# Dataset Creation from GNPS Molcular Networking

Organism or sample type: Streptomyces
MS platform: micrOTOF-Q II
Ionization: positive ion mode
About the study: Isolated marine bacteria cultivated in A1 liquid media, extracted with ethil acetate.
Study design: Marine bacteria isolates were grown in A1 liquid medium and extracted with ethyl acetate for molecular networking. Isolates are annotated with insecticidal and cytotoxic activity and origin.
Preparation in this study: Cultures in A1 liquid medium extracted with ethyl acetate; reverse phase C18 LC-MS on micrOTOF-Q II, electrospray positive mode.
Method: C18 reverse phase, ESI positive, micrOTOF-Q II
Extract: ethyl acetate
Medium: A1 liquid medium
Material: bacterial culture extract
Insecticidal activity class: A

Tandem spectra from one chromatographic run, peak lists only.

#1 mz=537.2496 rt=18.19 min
102.0838 37
109.1021 38
136.0378 91
265.0852 61
279.0895 100
283.0930 71
284.0941 34
499.3757 49
500.3769 54
517.3987 39

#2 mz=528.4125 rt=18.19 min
120.0468 11
299.2570 23
309.1826 15
327.1978 29
337.2432 13
355.2536 20
391.1194 15
474.3175 11
493.3707 100
494.3751 22

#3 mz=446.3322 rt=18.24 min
95.0804 23
105.0687 14
107.0828 31
339.2669 29
410.3127 15
428.3242 100
429.3162 30
430.2907 39
431.2892 17
444.2798 16

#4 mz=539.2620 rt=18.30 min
136.0385 89
279.1000 91
280.0943 29
297.1038 100
355.2681 26
380.3240 43
412.2785 63
488.2794 35
507.3803 41
537.3423 26

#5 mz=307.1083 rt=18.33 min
105.0638 8
118.0783 5
129.0553 6
134.0661 12
136.0807 4
231.0792 4
275.0818 100
276.0781 25
305.2252 4
307.1057 85

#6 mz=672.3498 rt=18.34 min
302.0769 34
311.2425 33
330.1856 100
356.1415 33
431.2379 34
533.2188 40
639.4695 84
640.4745 39
654.3237 52
655.3122 58

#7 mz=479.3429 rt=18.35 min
107.0806 4
337.2502 6
355.2591 8
426.2986 19
427.3017 9
428.3144 9
444.3058 100
445.3083 26
446.3149 6
462.3236 11

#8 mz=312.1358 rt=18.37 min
105.0369 4
115.0576 3
140.0481 8
167.0632 7
266.1287 100
267.1306 20
295.0599 56
296.0593 12
298.0478 2
312.1339 32

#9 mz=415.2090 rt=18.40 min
105.0665 87
107.0803 75
119.0843 98
156.0784 48
261.1868 57
265.1047 66
337.2246 46
353.2730 47
397.2836 49
413.2775 100

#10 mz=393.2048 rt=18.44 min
92.0419 14
98.1009 10
119.0836 8
120.0429 100
121.0446 9
122.0436 9
256.1331 7
274.1462 22
317.1113 10
391.2489 8

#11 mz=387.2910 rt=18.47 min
91.0471 30
105.0679 75
119.0799 33
301.2096 28
337.2399 49
355.2520 29
369.2661 100
370.2764 60
371.2527 65
385.1976 26

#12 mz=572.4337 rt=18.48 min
133.0821 16
317.1714 11
355.2494 12
371.2173 25
372.2275 11
409.3363 9
537.3944 100
538.4127 29
553.4000 15
570.4082 18

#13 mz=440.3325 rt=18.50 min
105.0662 9
119.0819 12
277.2168 8
319.2321 7
337.2492 10
355.2635 10
369.2784 56
370.2848 21
387.2862 100
388.2870 29

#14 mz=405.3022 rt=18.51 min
98.9838 17
106.0721 20
133.0959 16
277.2110 16
353.2514 34
355.2549 31
369.2502 46
371.2497 100
372.2549 32
387.2646 81

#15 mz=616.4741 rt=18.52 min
120.0415 12
397.2323 10
415.2535 40
416.2549 14
581.4214 100
582.4313 33
597.3893 13
598.4321 11
599.4348 16
614.4396 21

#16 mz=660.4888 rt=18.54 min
97.0911 20
295.0914 39
324.1675 19
371.2269 18
459.2729 27
505.1854 17
625.4525 100
626.4462 50
643.4487 19
658.4561 41

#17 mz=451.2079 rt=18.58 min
105.0618 12
108.0414 31
120.0408 20
126.0637 12
136.0410 51
265.0797 100
381.2682 15
414.2963 14
433.1893 32
449.2489 11

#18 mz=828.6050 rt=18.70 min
309.2582 29
355.2635 33
367.2630 27
391.2827 100
392.2844 60
403.2824 43
404.2885 22
413.2640 30
438.3177 74
439.3252 48

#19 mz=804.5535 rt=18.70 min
385.2881 4
413.2644 79
414.2669 100
415.2682 31
416.2693 6
454.2909 13
455.2960 12
456.2926 4
591.3484 2
771.5291 2

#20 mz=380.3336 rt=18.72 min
98.0924 14
99.0974 1
105.0472 1
109.1013 1
126.1248 1
364.2944 1
365.2992 1
378.1569 1
378.3115 1
380.3302 100

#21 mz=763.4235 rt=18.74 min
268.2629 62
371.3250 100
372.3290 15
426.2644 14
715.3908 27
716.4019 16
731.3817 25
747.4197 18
748.4234 16
763.4141 13

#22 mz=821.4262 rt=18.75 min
386.2336 21
387.2357 11
435.2114 11
444.2280 12
514.2701 41
515.2818 54
653.2979 17
654.3156 13
682.4052 12
821.4169 100

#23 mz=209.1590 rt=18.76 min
92.0500 12
93.0785 12
95.0806 27
96.0374 20
98.0559 49
107.0982 20
114.0861 12
115.0542 100
116.0554 15
119.0871 12

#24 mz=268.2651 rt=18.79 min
91.0489 38
94.0658 25
96.8535 16
103.0489 22
111.0787 28
123.1125 23
192.0769 26
219.1099 20
268.2671 100

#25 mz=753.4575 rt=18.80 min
334.2111 12
335.2204 23
380.2224 15
421.2997 11
447.2886 14
493.2961 29
494.3015 11
640.3627 29
641.3723 13
753.4515 100

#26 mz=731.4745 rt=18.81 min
307.1895 22
340.2223 37
421.2933 100
422.2841 34
438.3172 23
443.2849 29
453.3008 62
454.3043 36
556.3770 26
600.3845 27

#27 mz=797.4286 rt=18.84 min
444.2745 37
730.3798 23
731.3868 31
747.3835 70
748.3847 73
749.3990 100
750.4033 34
779.4114 37
780.4101 45
781.4180 23

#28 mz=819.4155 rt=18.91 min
399.2101 79
400.2158 33
401.2211 82
443.2723 64
444.2845 41
514.2712 100
515.2879 39
652.2817 48
653.2950 39
683.3881 44

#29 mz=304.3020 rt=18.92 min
91.0498 14
92.0525 2
304.2997 100

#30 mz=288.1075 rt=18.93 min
97.0068 7
98.0108 6
99.0230 17
100.0240 3
109.0969 3
126.0357 75
127.0379 4
134.0610 4
270.1116 3
288.1064 100

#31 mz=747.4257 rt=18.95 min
95.0808 34
109.1010 100
410.2656 31
421.2788 16
713.3812 38
714.3699 25
715.3908 63
716.3951 32
745.3970 26
747.4225 23

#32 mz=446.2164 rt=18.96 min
97.0267 19
105.0339 31
123.1136 22
132.0439 100
133.0546 18
150.0525 37
279.1570 25
331.1331 19
387.1859 24
444.2837 82

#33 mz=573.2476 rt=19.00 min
109.0953 43
137.0452 42
265.0861 61
283.0964 100
307.1499 56
422.1169 50
553.3915 69
554.2924 40
554.3950 55
571.3864 44

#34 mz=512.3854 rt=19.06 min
92.0406 49
99.0726 48
109.0979 53
150.0486 58
157.1207 48
297.1483 60
339.2313 55
397.3080 53
457.3406 63
512.3846 100

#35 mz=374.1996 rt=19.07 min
116.0114 42
119.0804 15
120.9961 23
122.0231 21
314.1789 100
320.1778 17
332.1907 20
355.2742 30
357.1976 16
372.2533 28

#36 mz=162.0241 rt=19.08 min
103.0686 13
105.0681 100
105.8646 12
130.0575 8

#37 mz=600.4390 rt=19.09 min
120.0342 17
132.0518 17
157.1221 27
291.1891 23
293.1962 22
311.2052 15
383.2843 21
409.2719 15
414.2993 14
600.4352 100

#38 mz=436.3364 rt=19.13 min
105.0660 12
351.2331 19
365.2814 49
366.2822 18
369.2403 33
383.2907 100
384.2916 18
385.2840 12
401.2828 35
419.3152 17

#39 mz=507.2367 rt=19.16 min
105.0690 39
108.0519 27
136.0377 100
146.0198 20
164.0314 34
247.0700 35
265.0780 22
286.1111 20
487.2825 22
505.2452 23

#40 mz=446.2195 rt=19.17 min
104.0444 12
105.0443 10
132.0433 100
150.0519 19
279.1650 11
288.0851 37
306.0914 50
307.0987 11
324.1205 13
446.2222 12

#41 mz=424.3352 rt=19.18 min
107.0853 12
120.0478 22
335.2666 37
353.2794 100
354.2869 33
355.2638 53
371.2878 62
372.2826 16
373.2719 12
407.2923 12

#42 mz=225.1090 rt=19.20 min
91.0482 19
93.0698 11
105.0609 13
107.0639 25
110.9840 9
115.0526 100
133.0600 18
141.0473 12
166.0495 10
206.0811 16

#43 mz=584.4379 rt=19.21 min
283.1797 8
371.2253 100
372.2457 10
373.2646 8
470.3353 7
551.4240 27
565.2802 7
567.3941 7
569.4133 14
584.4326 22

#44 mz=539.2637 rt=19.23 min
109.1011 22
136.0394 64
154.0477 11
265.0797 59
266.0830 13
283.0934 100
284.0913 9
285.0971 8
327.2010 28
523.3870 11

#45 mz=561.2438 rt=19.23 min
119.0834 4
131.0746 6
305.0727 46
355.1027 5
398.2127 17
399.2124 9
428.1179 6
496.1842 6
529.3163 5
561.2504 100

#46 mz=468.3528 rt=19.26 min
105.0371 100
107.0779 68
353.1519 35
355.2605 38
356.2862 29
413.2914 39
414.3155 32
431.2915 36
448.2663 31
452.3470 33

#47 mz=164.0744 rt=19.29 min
102.0463 10
103.0519 23
105.0674 100
106.0684 18
107.0765 9
109.9288 5
110.0580 11
123.1525 10
133.8235 2
136.1507 6

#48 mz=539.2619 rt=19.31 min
108.0461 9
109.1032 12
123.1062 9
136.0401 53
265.0857 57
283.0892 100
327.1951 33
388.1720 10
441.2712 10
537.2460 8

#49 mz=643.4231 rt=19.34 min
120.0779 20
431.2817 8
473.3081 14
502.3333 10
530.3341 32
544.3431 33
545.3488 12
615.4160 27
616.4404 12
643.4147 100

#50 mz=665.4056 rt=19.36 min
91.0533 9
130.0426 12
351.0967 6
415.2614 7
437.1888 16
551.4905 7
552.4922 7
637.3895 7
638.4000 8
665.3964 100

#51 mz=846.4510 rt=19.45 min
107.0842 4
119.0845 44
120.0864 11
135.0805 9
415.2090 100
416.2132 79
417.2155 18
432.2393 17
433.2392 16
437.1935 13

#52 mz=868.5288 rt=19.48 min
119.0842 71
120.0848 28
415.2094 90
416.2133 100
417.2180 43
432.2338 48
433.2404 60
434.2454 26
437.1866 54
455.3045 13

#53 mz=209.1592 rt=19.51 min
93.0683 38
95.0794 100
97.0649 25
105.0690 64
107.0876 60
109.0977 66
115.0590 62
117.0704 33
121.1007 44
135.0901 27

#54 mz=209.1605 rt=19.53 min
91.0467 67
93.0667 49
95.0820 38
98.0514 31
103.0490 25
105.0680 24
107.0782 100
108.0904 23
115.0562 65
123.1148 27

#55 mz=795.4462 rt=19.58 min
121.1027 27
314.1184 32
336.1625 24
360.1629 38
388.1428 24
422.2288 26
437.1845 100
606.5486 36
746.4185 58
747.3704 25

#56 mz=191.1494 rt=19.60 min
103.0612 45
105.0683 35
109.1012 55
116.0597 28
117.0727 31
119.0467 100
127.0672 11
145.0030 26

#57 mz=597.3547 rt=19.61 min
132.0452 51
337.2469 13
412.2843 22
413.2892 13
430.2939 74
431.2982 17
459.2714 13
583.4395 14
595.2814 16
597.3536 100

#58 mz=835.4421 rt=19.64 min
401.2617 24
528.2958 76
529.2938 56
667.3156 34
668.3268 52
669.3453 25
696.4072 22
697.4240 52
698.4092 28
835.4367 100

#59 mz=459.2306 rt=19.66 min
337.2587 20
355.2548 20
412.2905 16
419.2094 15
424.2455 7
426.3069 23
441.3132 6
444.3104 68
457.3984 8
459.2371 100

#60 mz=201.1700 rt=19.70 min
91.0474 62
105.0666 97
107.0749 79
112.0761 37
115.0520 100
117.0642 68
126.0349 39
128.0638 34
142.0756 57
145.0997 40

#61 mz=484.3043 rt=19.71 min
96.0632 11
109.1092 10
259.1544 9
279.2230 7
303.0705 7
387.2327 8
466.2924 9
469.2116 9
482.2206 8
484.2976 100

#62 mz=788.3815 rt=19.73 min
123.0806 47
351.0967 18
352.0878 19
386.2263 20
460.1793 22
492.2048 42
648.2531 24
770.3600 94
771.3667 100
788.3741 18

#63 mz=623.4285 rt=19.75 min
111.1124 92
133.0788 92
265.1689 73
309.1880 100
335.2104 65
337.2240 55
353.2297 78
371.2279 68
511.2404 58
521.3364 58

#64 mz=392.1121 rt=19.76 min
105.0620 87
132.0648 90
183.1836 76
273.1669 76
309.2507 84
335.1150 72
337.2328 85
355.2720 100
373.2076 98
375.2233 72

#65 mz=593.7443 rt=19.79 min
133.0798 70
283.1775 60
325.1578 50
412.2795 51
415.2567 66
419.2848 49
457.1475 60
471.2998 53
503.3183 57
591.3818 100

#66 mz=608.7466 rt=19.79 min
111.1156 29
281.1270 100
322.3055 28
371.2414 27
436.2598 28
473.2870 58
503.3112 33
548.3311 29
564.3080 46
565.3150 69

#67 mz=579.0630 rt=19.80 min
270.0254 68
279.0885 89
291.1713 71
307.1386 50
353.2794 83
395.1087 53
414.3067 100
441.1715 62
459.2859 77
547.3552 61

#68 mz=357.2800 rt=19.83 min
102.0876 7
107.0785 7
121.0909 9
275.2037 7
277.2047 7
315.2453 10
323.2262 7
324.2086 7
355.2598 8
357.2771 100

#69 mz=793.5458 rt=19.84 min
344.1659 32
386.2194 28
388.1647 29
397.2437 33
527.3438 30
605.5497 100
606.5522 63
614.2900 27
746.4061 27
777.3634 30

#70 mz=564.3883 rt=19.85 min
327.1896 57
357.2603 85
370.2402 50
371.2207 100
415.2730 71
429.2776 81
459.2743 56
520.3436 64
548.3055 58
562.2255 67

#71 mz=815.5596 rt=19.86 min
369.3108 85
370.3103 54
373.2667 41
387.3141 74
388.3205 62
426.3086 93
473.2723 36
535.4149 41
683.3633 40
815.5662 100

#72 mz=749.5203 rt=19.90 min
111.1187 21
280.1404 45
326.1442 74
355.2145 26
357.2792 38
372.2146 20
740.4749 23
741.5100 44
741.9998 23
749.5159 100

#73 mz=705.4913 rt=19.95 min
326.1440 60
327.1781 68
357.2700 77
358.2736 76
503.3097 51
679.4105 60
687.4441 61
696.9869 66
697.4694 99
705.4808 100

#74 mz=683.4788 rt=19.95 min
326.1464 73
327.2043 100
437.2351 93
459.2755 79
476.2960 84
503.3008 68
520.3348 87
565.4049 65
674.9503 65
681.3886 71

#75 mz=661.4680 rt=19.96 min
120.0427 67
283.1779 84
326.1422 66
371.2320 100
503.3025 72
520.3419 68
643.4160 86
644.4256 75
647.3821 75
652.9643 74

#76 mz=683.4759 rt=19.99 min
109.1044 58
133.0829 100
283.1762 73
326.1541 51
353.2263 71
371.2218 52
393.2916 52
652.4124 78
666.9437 58
674.9573 78

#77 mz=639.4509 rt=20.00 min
133.0900 100
276.1527 54
283.1832 62
326.1449 61
397.2315 58
415.2703 88
521.4042 54
608.3851 67
609.3934 82
630.9287 66

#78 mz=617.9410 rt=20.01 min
293.0980 52
371.2228 100
379.7779 75
407.2331 48
481.2978 55
503.2980 59
600.4193 65
603.3566 95
608.3824 65
616.2692 49

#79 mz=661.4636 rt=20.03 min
309.1794 47
327.2121 63
432.2728 54
437.2077 48
459.2863 94
476.3044 46
520.3379 100
565.4206 48
644.4175 46
652.3988 53

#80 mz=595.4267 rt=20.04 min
133.0835 37
309.1920 77
322.1085 44
327.2114 35
353.2090 100
371.2233 77
415.2682 62
503.3126 51
564.3509 45
593.3773 65

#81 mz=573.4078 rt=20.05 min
105.0630 53
133.0855 100
283.1784 83
309.1964 49
371.2328 89
417.3260 47
459.2880 83
555.3127 83
559.3196 66
571.3381 63

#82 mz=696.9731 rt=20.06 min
265.0840 38
283.1690 46
321.2132 65
327.2046 41
415.2264 44
615.4160 39
679.3431 45
682.3809 53
694.4398 60
695.4056 100

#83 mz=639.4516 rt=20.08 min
111.1169 46
133.0901 54
353.2188 60
371.2319 93
415.2502 89
431.2562 78
432.2676 78
503.2836 61
520.3325 100
608.3672 57

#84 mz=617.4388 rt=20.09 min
95.0841 66
133.0876 41
283.1713 52
327.1981 84
415.2593 65
476.2936 100
520.3284 52
547.3231 53
603.3571 68
609.4382 40

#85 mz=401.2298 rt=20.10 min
119.0807 66
120.0367 53
262.1005 46
288.0885 100
296.1531 73
383.2732 50
384.1723 47
385.2271 48
385.3060 50
399.2960 57

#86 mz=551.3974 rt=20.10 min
136.0371 9
279.0941 100
280.0974 20
344.2216 10
371.2361 12
415.2427 12
437.2198 10
477.2860 9
517.3186 9
549.3940 19

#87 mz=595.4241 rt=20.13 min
133.0861 100
309.1893 77
327.1944 78
371.2229 85
415.2594 66
476.3015 49
477.3524 39
503.3013 81
547.3210 52
591.3568 35

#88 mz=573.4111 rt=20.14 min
133.0850 84
327.1977 100
389.3183 50
433.3576 49
459.2770 66
476.2995 62
547.3466 56
555.3122 68
559.3339 56
564.3473 54

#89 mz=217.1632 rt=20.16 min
91.0488 20
95.0859 21
103.0504 74
105.0712 100
120.0406 56
123.1084 26
128.0591 17
131.0442 19
132.0984 18
141.0629 22

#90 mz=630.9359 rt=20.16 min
120.0389 48
307.1738 49
327.2021 50
371.2237 70
415.2567 96
564.3665 47
595.4422 100
613.4137 49
628.4473 84
629.3779 51

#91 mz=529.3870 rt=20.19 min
107.0443 57
133.0885 100
283.1790 64
355.2491 66
373.2676 100
399.3190 59
415.2518 84
459.2791 97
526.4219 95
527.4099 93

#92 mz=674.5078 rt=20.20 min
117.0875 14
291.2183 45
371.2145 15
396.3307 27
459.2776 21
465.3501 17
483.3556 17
657.4770 64
658.4807 30
674.5003 100

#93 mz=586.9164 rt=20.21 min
117.0898 28
120.0429 40
315.1911 22
353.2320 22
371.2383 100
415.2356 29
503.2714 21
520.3263 32
569.4265 26
584.4014 30

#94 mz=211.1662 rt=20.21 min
96.0830 11
98.0576 38
109.0959 11
115.0527 100
119.0842 12
123.0886 7
133.0997 9
153.0659 12
168.1143 14
183.1366 8

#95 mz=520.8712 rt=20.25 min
136.0381 31
283.1655 11
288.0824 39
313.0871 11
327.2056 17
358.1181 32
371.2239 18
386.1127 100
387.1125 13
519.2927 12

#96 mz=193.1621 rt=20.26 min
91.0492 28
105.0669 55
107.0674 86
109.0861 38
115.0793 100
117.0983 40
119.0532 30
122.0979 46
135.1075 48
137.0960 46

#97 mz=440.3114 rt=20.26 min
105.0708 7
133.0961 5
299.2561 5
337.2498 8
369.2786 62
370.2808 10
385.3079 11
387.2889 100
388.2887 28
389.2929 7

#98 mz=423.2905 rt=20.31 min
111.1130 26
129.1213 54
149.0262 18
260.0826 20
337.2419 16
353.2466 32
369.2870 100
370.2844 16
389.2570 16
421.2979 28

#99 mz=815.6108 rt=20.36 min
337.2510 8
369.2783 81
370.2819 46
371.2838 7
387.2896 100
388.2917 57
389.2947 10
405.2984 23
406.3007 14
423.3126 7

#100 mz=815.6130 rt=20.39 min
337.2520 6
338.2567 6
369.2789 85
370.2816 56
371.2854 6
387.2898 100
388.2930 58
389.2943 10
405.2985 20
406.3043 11
